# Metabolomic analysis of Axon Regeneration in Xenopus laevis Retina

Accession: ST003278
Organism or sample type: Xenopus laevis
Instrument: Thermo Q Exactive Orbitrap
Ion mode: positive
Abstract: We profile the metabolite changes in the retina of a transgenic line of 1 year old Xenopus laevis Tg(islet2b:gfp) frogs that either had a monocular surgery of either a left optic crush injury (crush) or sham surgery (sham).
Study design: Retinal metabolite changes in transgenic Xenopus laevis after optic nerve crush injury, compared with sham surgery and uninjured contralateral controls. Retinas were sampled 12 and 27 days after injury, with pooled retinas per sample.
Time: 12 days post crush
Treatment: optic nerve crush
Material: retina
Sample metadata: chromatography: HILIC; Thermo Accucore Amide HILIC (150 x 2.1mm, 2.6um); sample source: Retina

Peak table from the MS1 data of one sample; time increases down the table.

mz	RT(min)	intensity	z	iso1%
576.409	2.49	7.5e5	1	33
198.097	2.49	7.1e5	-	-
374.341	2.49	6.9e5	-	-
318.279	2.49	6.8e5	-	-
476.306	2.49	6.8e5	-	-
488.357	2.49	6.7e5	-	-
620.436	2.49	6.7e5	1	34
127.123	2.49	6.5e5	-	-
331.209	2.49	6.3e5	-	-
270.279	2.49	5.9e5	-	-
566.344	2.49	5.9e5	1	30
610.370	2.49	5.8e5	1	35
296.294	2.49	5.8e5	-	-
393.209	2.49	5.7e5	1	16
366.291	2.49	5.6e5	-	-
301.075	2.49	5.5e5	-	-
654.397	2.49	5.4e5	1	35
220.090	2.49	5.3e5	-	-
239.149	2.49	5.3e5	-	-
242.284	2.49	5.3e5	1	20
116.107	2.49	5.3e5	-	-
208.117	2.49	5.2e5	-	-
312.289	2.49	5.1e5	1	23
82.053	2.49	5.0e5	-	-
119.118	2.49	5.0e5	-	-
371.092	2.49	4.9e5	1	29
365.157	2.49	4.9e5	-	-
195.149	2.49	4.8e5	-	-
101.108	2.49	4.8e5	-	-
90.977	2.49	4.8e5	-	-
444.331	2.49	4.7e5	1	23
522.318	2.49	4.6e5	1	41
89.116	2.49	4.5e5	-	-
520.332	2.49	4.3e5	-	-
277.105	2.49	4.3e5	-	-
664.462	2.49	4.3e5	1	37
321.130	2.49	4.3e5	-	-
91.054	2.49	4.2e5	-	-
277.077	2.49	4.2e5	-	-
148.097	2.49	4.1e5	-	-
215.125	2.49	4.1e5	-	-
409.183	2.49	4.0e5	-	-
493.313	2.49	4.0e5	1	22
597.339	2.49	3.9e5	-	-
233.078	2.49	3.9e5	-	-
302.284	2.49	3.7e5	-	-
338.260	2.49	3.7e5	-	-
553.313	2.49	3.5e5	-	-
708.488	2.49	3.5e5	1	41
421.316	2.49	3.4e5	-	-
328.232	2.49	3.4e5	-	-
313.198	2.49	3.4e5	-	-
330.315	2.49	3.3e5	1	26
146.980	2.49	3.3e5	-	-
158.154	2.49	3.3e5	-	-
698.423	2.49	3.3e5	1	50
437.235	2.49	3.2e5	-	-
190.086	2.49	3.2e5	-	-
359.222	2.49	3.1e5	-	-
429.372	2.49	3.1e5	-	-
537.339	2.49	3.0e5	-	-
564.358	2.49	3.0e5	-	-
153.138	2.49	3.0e5	-	-
497.235	2.49	3.0e5	-	-
641.365	2.49	2.9e5	1	35
291.216	2.49	2.9e5	-	-
278.067	2.49	2.8e5	2	44
139.050	2.49	2.8e5	-	-
99.056	2.49	2.8e5	-	-
172.169	2.49	2.8e5	-	-
387.086	2.49	2.8e5	1	33
393.285	2.49	2.7e5	-	-
631.300	2.49	2.7e5	-	-
527.274	2.49	2.7e5	-	-
453.209	2.49	2.7e5	-	-
203.175	2.49	2.6e5	-	-
581.365	2.49	2.6e5	-	-
675.326	2.49	2.5e5	-	-
495.090	2.49	2.5e5	-	-
173.078	2.49	2.5e5	-	-
160.133	2.49	2.5e5	-	-
557.178	2.49	2.5e5	-	-
228.232	2.49	2.5e5	-	-
587.274	2.49	2.4e5	-	-
742.449	2.49	2.4e5	1	43
608.384	2.49	2.4e5	-	-
244.190	2.49	2.4e5	-	-
94.066	2.49	2.4e5	-	-
99.092	2.49	2.4e5	-	-
155.154	2.49	2.3e5	-	-
509.287	2.49	2.3e5	-	-
155.144	2.49	2.3e5	-	-
85.077	2.49	2.3e5	-	-
481.261	2.49	2.3e5	-	-
685.391	2.49	2.3e5	-	-
230.248	2.49	2.3e5	-	-
483.248	2.49	2.2e5	-	-
173.107	2.49	2.2e5	-	-
174.185	2.49	2.2e5	-	-
141.102	2.49	2.2e5	-	-
652.410	2.49	2.2e5	-	-
449.287	2.49	2.2e5	-	-
81.988	2.49	2.1e5	-	-
129.139	2.49	2.1e5	-	-
511.085	2.49	2.0e5	-	-
752.514	2.49	2.0e5	-	-
342.336	2.49	2.0e5	-	-
254.284	2.49	2.0e5	-	-
144.138	2.49	2.0e5	-	-
543.248	2.49	2.0e5	-	-
405.261	2.49	2.0e5	-	-
405.053	2.49	1.9e5	-	-
615.326	2.49	1.9e5	-	-
571.300	2.49	1.9e5	-	-
242.247	2.49	1.9e5	-	-
188.164	2.49	1.9e5	-	-
280.300	2.49	1.8e5	-	-
206.102	2.49	1.8e5	-	-
79.990	2.54	1.2e6	-	-
284.339	2.54	3.8e5	-	-
332.342	2.54	2.7e5	-	-
84.058	2.61	4.9e5	-	-
368.424	2.63	9.5e5	1	27
240.180	2.63	7.7e5	1	6
284.322	2.63	4.3e5	-	-
347.313	2.63	4.3e5	-	-
336.236	2.63	4.1e5	-	-
354.408	2.63	3.5e5	-	-
285.327	2.63	3.0e5	-	-
332.322	2.63	2.5e5	-	-
400.305	2.63	2.5e5	-	-
478.292	2.63	2.4e5	-	-
600.392	2.63	2.1e5	-	-
299.349	2.63	2.0e5	-	-
350.326	2.63	1.9e5	-	-
284.319	2.63	1.8e5	-	-
84.058	2.66	5.7e5	-	-
317.214	2.68	1.0e6	1	5
298.346	2.68	7.7e5	-	-
300.289	2.68	5.7e5	1	23
312.362	2.68	5.6e5	1	24
460.268	2.68	4.7e5	1	29
284.322	2.68	4.3e5	-	-
82.049	2.68	4.3e5	-	-
414.335	2.68	2.0e5	-	-
432.237	2.68	2.0e5	1	24
340.393	2.70	6.3e5	-	-
376.356	2.70	2.9e5	-	-
285.327	2.70	2.4e5	-	-
92.946	2.70	2.1e5	-	-
178.072	2.72	9.6e5	-	-
864.551	2.72	8.0e5	1	56
270.315	2.77	4.6e5	-	-
774.541	2.77	2.9e5	1	47
374.261	2.77	2.5e5	-	-
287.313	2.79	2.4e5	-	-
84.058	2.80	6.6e5	-	-
106.086	2.82	2.3e5	-	-
146.117	2.86	9.5e5	-	-
348.325	2.86	9.4e5	1	25
790.536	2.86	7.1e5	1	60
138.043	2.86	4.0e5	-	-
866.568	2.86	3.9e5	1	65
330.199	2.86	3.8e5	-	-
159.027	2.86	3.4e5	-	-
748.526	2.86	3.0e5	-	-
278.066	2.86	3.0e5	-	-
273.084	2.86	2.3e5	-	-
812.521	2.86	2.3e5	-	-
282.190	2.86	2.2e5	-	-
788.521	2.86	2.1e5	1	55
95.024	2.89	5.1e5	-	-
120.056	2.91	3.3e5	-	-
233.174	2.94	2.0e5	-	-
146.117	3.01	1.1e6	-	-
263.088	3.01	6.4e5	-	-
88.112	3.01	5.8e5	-	-
132.102	3.01	3.0e5	-	-
79.990	3.01	2.9e5	-	-
286.310	3.03	1.6e6	1	18
764.521	3.03	6.7e5	1	50
792.553	3.03	6.4e5	1	56
288.289	3.03	6.2e5	-	-
353.144	3.03	4.2e5	-	-
285.327	3.03	3.3e5	-	-
388.241	3.03	2.9e5	-	-
344.242	3.03	2.7e5	-	-
389.300	3.03	2.5e5	1	28
564.395	3.03	2.3e5	-	-
273.167	3.03	2.3e5	-	-
305.156	3.03	2.0e5	-	-
84.058	3.05	6.9e5	-	-
906.598	3.05	4.7e5	-	-
138.066	3.07	1.5e6	-	-
805.555	3.07	1.4e6	-	-
854.568	3.07	1.2e6	1	57
852.551	3.07	1.1e6	1	60
830.567	3.07	7.2e5	1	50
72.081	3.07	5.8e5	-	-
908.614	3.07	5.5e5	-	-
818.604	3.07	3.4e5	1	59
828.552	3.07	3.3e5	-	-
818.567	3.07	2.1e5	-	-
138.122	3.07	1.9e5	-	-
154.072	3.12	1.8e6	-	-
124.087	3.12	9.9e5	-	-
166.072	3.12	9.7e5	-	-
250.201	3.12	4.7e5	-	-
136.050	3.12	4.3e5	-	-
193.133	3.12	3.8e5	-	-
127.123	3.12	3.6e5	-	-
155.118	3.12	3.4e5	-	-
296.242	3.12	3.3e5	-	-
236.150	3.12	3.3e5	-	-
402.357	3.12	2.7e5	-	-
83.056	3.12	2.5e5	-	-
200.237	3.12	2.0e5	-	-
159.112	3.12	2.0e5	-	-
271.274	3.14	1.5e6	1	18
228.268	3.14	1.4e6	1	17
299.305	3.14	1.3e6	1	21
114.066	3.14	1.3e6	-	-
314.304	3.14	1.2e6	1	22
228.232	3.14	1.2e6	1	18
313.320	3.14	1.2e6	1	23
258.278	3.14	1.1e6	1	19
233.201	3.14	1.0e6	1	15
282.315	3.14	9.2e5	1	21
263.088	3.14	8.9e5	-	-
182.190	3.14	8.9e5	1	12
284.322	3.14	7.3e5	-	-
230.247	3.14	7.0e5	1	14
599.388	3.14	6.2e5	-	-
268.211	3.14	4.8e5	-	-
308.242	3.14	4.7e5	1	14
195.149	3.14	4.6e5	-	-
312.289	3.14	4.6e5	-	-
316.320	3.14	4.3e5	1	19
270.278	3.14	4.1e5	-	-
353.185	3.14	3.8e5	-	-
378.197	3.14	3.6e5	1	27
369.383	3.14	3.5e5	1	28
334.286	3.14	3.5e5	-	-
277.113	3.14	3.2e5	-	-
115.123	3.14	3.0e5	-	-
360.237	3.14	2.7e5	-	-
91.054	3.14	2.7e5	-	-
278.066	3.14	2.7e5	-	-
362.304	3.14	2.6e5	-	-
428.372	3.14	2.4e5	-	-
272.294	3.14	2.4e5	-	-
635.365	3.14	2.4e5	-	-
296.294	3.14	2.3e5	-	-
71.082	3.14	2.3e5	-	-
217.104	3.14	2.2e5	-	-
330.315	3.14	2.2e5	-	-
306.306	3.14	2.2e5	-	-
101.108	3.14	2.0e5	-	-
87.100	3.14	2.0e5	-	-
495.089	3.14	1.9e5	-	-
369.427	3.14	1.9e5	-	-
536.364	3.14	1.9e5	-	-
167.154	3.14	1.8e5	-	-
781.555	3.15	7.4e5	-	-
96.064	3.15	6.6e5	-	-
810.599	3.15	3.4e5	-	-
124.082	3.20	4.0e5	-	-
83.056	3.20	3.1e5	-	-
81.394	3.20	2.3e5	-	-
879.570	3.22	2.0e6	-	-
762.589	3.22	5.2e5	1	16
704.520	3.22	2.5e5	1	40
747.607	3.22	2.5e5	-	-
718.572	3.22	2.4e5	1	51
84.508	3.22	2.0e5	-	-
734.568	3.24	1.1e6	1	47
84.058	3.24	6.9e5	-	-
706.536	3.24	4.9e5	1	46
272.185	3.26	1.1e6	1	13
146.117	3.26	6.7e5	-	-
282.315	3.26	5.2e5	-	-
346.221	3.26	2.4e5	-	-
832.583	3.27	1.9e6	1	54
880.584	3.27	1.5e6	1	59
808.574	3.27	7.7e5	-	-
854.567	3.27	5.5e5	1	58
852.551	3.27	5.2e5	1	53
906.598	3.27	4.2e5	1	68
830.567	3.27	3.7e5	1	54
856.583	3.27	3.1e5	1	58
818.604	3.27	2.3e5	1	49
836.604	3.29	5.7e5	1	22
792.588	3.33	2.6e5	1	55
780.552	3.34	1.4e6	1	49
782.569	3.34	6.6e5	1	50
89.618	3.34	3.8e5	-	-
756.552	3.34	3.2e5	1	51
784.584	3.34	3.0e5	-	-
734.556	3.34	2.9e5	-	-
730.536	3.36	9.1e5	1	47
778.536	3.36	4.8e5	1	43
704.520	3.38	2.4e5	1	47
786.599	3.40	5.0e5	1	49
746.604	3.41	5.5e5	1	46
84.508	3.41	2.5e5	-	-
718.573	3.43	2.3e5	-	-
734.569	3.45	1.1e6	1	52
706.536	3.45	4.2e5	1	47
81.394	3.45	2.7e5	-	-
186.148	3.47	5.5e5	-	-
248.221	3.48	1.6e6	-	-
84.058	3.48	6.7e5	-	-
200.166	3.48	3.1e5	-	-
202.180	3.50	2.7e5	-	-
526.283	3.50	2.2e5	-	-
330.319	3.52	5.5e5	-	-
83.056	3.54	2.6e5	-	-
205.079	3.55	1.1e6	1	13
578.904	3.55	4.5e5	-	-
564.888	3.55	4.3e5	-	-
180.059	3.55	3.3e5	-	-
199.001	3.55	3.1e5	-	-
554.904	3.55	2.6e5	-	-
550.873	3.55	2.1e5	-	-
537.877	3.55	2.0e5	-	-
540.888	3.55	2.0e5	-	-
460.268	3.55	2.0e5	-	-
432.237	3.55	1.9e5	-	-
880.510	3.57	9.5e5	1	53
249.225	3.57	2.4e5	-	-
84.058	3.62	7.5e5	-	-
882.526	3.64	2.8e5	1	58
426.356	3.64	2.7e5	1	28
502.291	3.66	1.9e6	1	26
528.307	3.66	8.1e5	1	26
219.149	3.66	6.7e5	1	14
210.148	3.66	2.8e5	-	-
480.307	3.68	6.0e5	1	30
146.117	3.69	4.4e5	-	-
126.128	3.69	2.5e5	-	-
103.131	3.71	1.5e6	-	-
184.073	3.71	4.9e5	-	-
568.313	3.75	3.4e5	-	-
84.058	3.76	8.2e5	-	-
703.573	3.76	2.7e5	-	-
454.291	3.76	2.6e5	1	21
84.081	3.76	2.1e5	-	-
452.276	3.76	1.8e5	-	-
83.056	3.78	2.4e5	-	-
71.025	3.80	5.4e5	-	-
570.354	3.82	1.5e6	1	41
79.030	3.82	1.9e5	-	-
546.354	3.83	9.1e5	1	33
184.073	3.83	8.6e5	1	5
498.345	3.83	5.9e5	-	-
118.123	3.83	5.6e5	-	-
508.338	3.83	4.7e5	1	41
525.373	3.83	2.4e5	-	-
548.370	3.83	2.0e5	-	-
246.206	3.87	8.6e5	-	-
84.058	3.87	8.4e5	-	-
100.040	3.87	2.9e5	-	-
101.116	3.92	9.1e5	1	5
518.323	3.92	5.2e5	1	28
146.117	3.92	4.7e5	-	-
88.112	3.92	3.0e5	-	-
184.073	3.94	6.6e5	-	-
492.307	3.94	3.6e5	1	32
143.118	3.94	2.7e5	-	-
278.066	3.94	2.7e5	-	-
462.224	3.94	2.5e5	-	-
362.252	3.94	2.5e5	1	24
524.370	3.96	5.9e5	-	-
422.193	3.96	2.9e5	-	-
502.255	3.96	2.7e5	-	-
482.323	3.96	2.2e5	-	-
382.161	3.96	2.0e5	-	-
516.307	3.96	1.9e5	1	30
102.126	3.97	2.9e5	-	-
158.154	3.99	1.5e6	-	-
269.087	3.99	7.0e5	1	12
468.307	3.99	5.4e5	-	-
153.060	3.99	2.6e5	-	-
97.076	4.01	6.9e5	-	-
542.287	4.01	3.6e5	-	-
197.114	4.01	3.0e5	-	-
95.024	4.04	5.8e5	-	-
91.114	4.04	4.7e5	-	-
94.065	4.06	3.1e5	-	-
158.154	4.08	1.7e6	1	10
83.056	4.13	2.0e5	-	-
86.097	4.15	1.2e6	1	5
246.206	4.15	1.0e6	-	-
97.076	4.15	9.1e5	1	7
146.117	4.15	6.3e5	-	-
182.128	4.15	3.5e5	-	-
170.128	4.15	2.8e5	-	-
159.112	4.15	2.3e5	-	-
317.279	4.15	2.1e5	-	-
103.095	4.15	2.0e5	-	-
